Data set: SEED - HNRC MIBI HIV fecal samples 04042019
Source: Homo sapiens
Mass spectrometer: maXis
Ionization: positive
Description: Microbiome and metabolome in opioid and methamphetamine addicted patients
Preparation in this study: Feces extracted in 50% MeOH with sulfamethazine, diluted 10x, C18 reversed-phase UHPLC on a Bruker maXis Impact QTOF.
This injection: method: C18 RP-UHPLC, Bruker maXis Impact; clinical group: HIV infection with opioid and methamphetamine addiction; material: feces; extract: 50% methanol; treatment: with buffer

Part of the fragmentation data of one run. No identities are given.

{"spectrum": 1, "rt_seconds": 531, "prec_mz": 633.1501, "mz": [73.047, 149.044, 186.060, 223.062, 224.064, 225.061, 266.997, 281.050, 283.050, 285.014, 287.008, 299.064, 300.061, 343.017, 355.071, 356.068, 357.070, 358.062, 630.366, 630.867, 631.365, 633.148], "int": [57, 37, 30, 57, 59, 99, 42, 65, 42, 31, 43, 33, 30, 51, 76, 85, 161, 75, 69, 46, 29, 1000]}

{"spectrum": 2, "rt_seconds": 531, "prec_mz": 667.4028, "mz": [133.087, 134.087, 147.078, 184.891, 233.187, 282.292, 312.289, 355.209, 506.499, 523.488, 524.503, 525.505, 664.455, 664.946, 665.439, 667.403], "int": [77, 44, 41, 59, 49, 51, 97, 43, 92, 132, 667, 236, 64, 69, 42, 1000]}

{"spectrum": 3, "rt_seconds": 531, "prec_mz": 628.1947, "mz": [73.045, 207.032, 223.063, 224.066, 225.045, 266.996, 281.053, 282.056, 283.049, 285.008, 299.062, 341.020, 355.069, 356.072, 357.065, 359.028, 371.099, 372.101, 373.095, 625.036, 625.394, 626.398], "int": [60, 101, 288, 46, 65, 186, 153, 59, 58, 137, 146, 170, 503, 125, 80, 46, 113, 47, 63, 57, 1000, 355]}

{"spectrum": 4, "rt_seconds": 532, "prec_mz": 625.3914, "mz": [393.972, 475.994, 477.990, 540.006, 541.006, 558.017, 622.029, 623.032, 623.374, 625.392], "int": [26, 24, 41, 118, 23, 44, 1000, 234, 24, 51]}

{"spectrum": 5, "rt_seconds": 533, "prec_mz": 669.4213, "mz": [524.502, 525.505, 526.506, 645.888, 667.400, 667.907, 669.418], "int": [46, 251, 126, 54, 326, 177, 1000]}

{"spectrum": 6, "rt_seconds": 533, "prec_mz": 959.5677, "mz": [133.089, 681.337, 682.371, 955.647, 956.651, 957.656, 959.570], "int": [29, 54, 34, 381, 622, 235, 1000]}

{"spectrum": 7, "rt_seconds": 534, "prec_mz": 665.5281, "mz": [233.192, 240.267, 270.283, 277.216, 282.287, 312.292, 346.786, 506.494, 507.509, 522.488, 523.498, 524.504, 525.509, 526.512, 662.584, 663.590], "int": [34, 91, 36, 60, 136, 78, 37, 62, 31, 139, 51, 1000, 334, 61, 185, 121]}

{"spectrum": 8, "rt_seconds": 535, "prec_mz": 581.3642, "mz": [80.949, 147.082, 184.884, 539.287, 579.353, 579.863, 581.367], "int": [37, 38, 34, 39, 111, 107, 1000]}

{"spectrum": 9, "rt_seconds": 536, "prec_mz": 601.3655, "mz": [140.069, 164.011, 266.279, 282.280, 601.365], "int": [21, 25, 24, 30, 1000]}

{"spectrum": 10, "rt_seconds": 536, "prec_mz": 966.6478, "mz": [133.085, 963.629, 966.650], "int": [62, 51, 1000]}

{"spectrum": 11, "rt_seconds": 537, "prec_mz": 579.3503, "mz": [133.086, 184.891, 233.188, 277.221, 298.159, 559.470, 579.350], "int": [19, 19, 25, 18, 16, 18, 1000]}

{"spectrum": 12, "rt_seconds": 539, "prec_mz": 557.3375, "mz": [165.089, 184.889, 227.038, 233.189, 281.051, 301.131, 557.336], "int": [22, 33, 23, 28, 30, 25, 1000]}

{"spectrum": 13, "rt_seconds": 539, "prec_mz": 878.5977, "mz": [124.081, 254.212, 255.209, 280.277, 536.502, 537.510, 554.515, 600.430, 857.615, 876.574, 878.597], "int": [5, 12, 5, 6, 22, 10, 9, 5, 7, 6, 1000]}

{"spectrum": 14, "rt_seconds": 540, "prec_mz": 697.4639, "mz": [184.891, 282.278, 641.414, 697.463], "int": [64, 62, 55, 1000]}

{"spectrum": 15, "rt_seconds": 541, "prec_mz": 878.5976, "mz": [177.116, 254.214, 280.278, 282.276, 536.506, 537.500, 554.520, 599.438, 874.577, 878.597], "int": [13, 17, 16, 19, 35, 16, 24, 17, 15, 1000]}

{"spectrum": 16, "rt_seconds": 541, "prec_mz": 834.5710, "mz": [255.215, 831.556, 834.571], "int": [7, 5, 1000]}

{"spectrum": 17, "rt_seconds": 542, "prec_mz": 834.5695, "mz": [254.212, 255.216, 581.363, 769.484, 776.533, 834.571], "int": [12, 9, 6, 10, 9, 1000]}

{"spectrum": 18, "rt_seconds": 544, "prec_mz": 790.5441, "mz": [254.211, 790.546], "int": [7, 1000]}

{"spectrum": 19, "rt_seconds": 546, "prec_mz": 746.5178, "mz": [142.938, 164.921, 184.072, 222.879, 240.268, 746.518], "int": [6, 12, 28, 5, 7, 1000]}

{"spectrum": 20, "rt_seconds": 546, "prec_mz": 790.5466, "mz": [164.917, 184.070, 254.210, 300.806, 304.840, 317.899, 787.498, 790.544], "int": [45, 16, 17, 16, 18, 13, 16, 1000]}

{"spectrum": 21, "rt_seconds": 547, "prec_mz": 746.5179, "mz": [142.938, 164.923, 184.074, 222.879, 282.293, 493.312, 746.519], "int": [6, 17, 39, 16, 7, 9, 1000]}

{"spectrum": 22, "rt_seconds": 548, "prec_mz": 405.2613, "mz": [112.050, 184.889, 293.137, 402.418, 405.263], "int": [48, 51, 51, 40, 1000]}

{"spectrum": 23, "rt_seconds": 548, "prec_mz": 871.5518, "mz": [133.086, 142.940, 164.920, 226.254, 233.195, 268.275, 269.282, 277.216, 871.555], "int": [15, 26, 24, 39, 12, 48, 27, 9, 1000]}

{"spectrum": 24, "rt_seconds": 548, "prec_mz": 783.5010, "mz": [164.922, 184.073, 222.878, 242.850, 254.210, 524.503, 780.549, 781.178, 781.588, 783.503], "int": [98, 63, 53, 52, 60, 88, 84, 49, 49, 1000]}

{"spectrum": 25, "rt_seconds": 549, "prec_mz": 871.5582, "mz": [142.936, 164.921, 226.253, 233.189, 268.273, 511.278, 871.555], "int": [36, 23, 73, 36, 97, 35, 1000]}

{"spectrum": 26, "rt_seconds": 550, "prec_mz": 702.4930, "mz": [164.921, 184.076, 307.288, 449.286, 560.508, 643.429, 658.490, 699.985, 700.520, 702.491], "int": [12, 12, 6, 10, 7, 6, 7, 5, 8, 1000]}

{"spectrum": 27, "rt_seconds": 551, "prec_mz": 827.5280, "mz": [87.044, 164.919, 175.098, 222.877, 226.253, 252.273, 268.275, 280.840, 282.832, 494.286, 495.288, 566.551, 567.556, 827.528], "int": [15, 28, 13, 24, 30, 18, 55, 24, 24, 19, 16, 140, 45, 1000]}

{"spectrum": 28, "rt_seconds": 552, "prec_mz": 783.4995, "mz": [164.920, 184.072, 266.285, 267.286, 308.306, 309.309, 524.505, 697.438, 780.636, 783.503], "int": [17, 19, 18, 9, 13, 23, 8, 10, 10, 1000]}

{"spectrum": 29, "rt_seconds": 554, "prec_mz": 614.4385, "mz": [162.909, 164.920, 343.226, 361.239, 502.327, 614.439], "int": [8, 20, 9, 11, 8, 1000]}

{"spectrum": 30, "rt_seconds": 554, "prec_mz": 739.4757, "mz": [164.920, 222.877, 268.291, 401.302, 736.535, 737.538, 739.475], "int": [131, 11, 9, 11, 170, 58, 1000]}
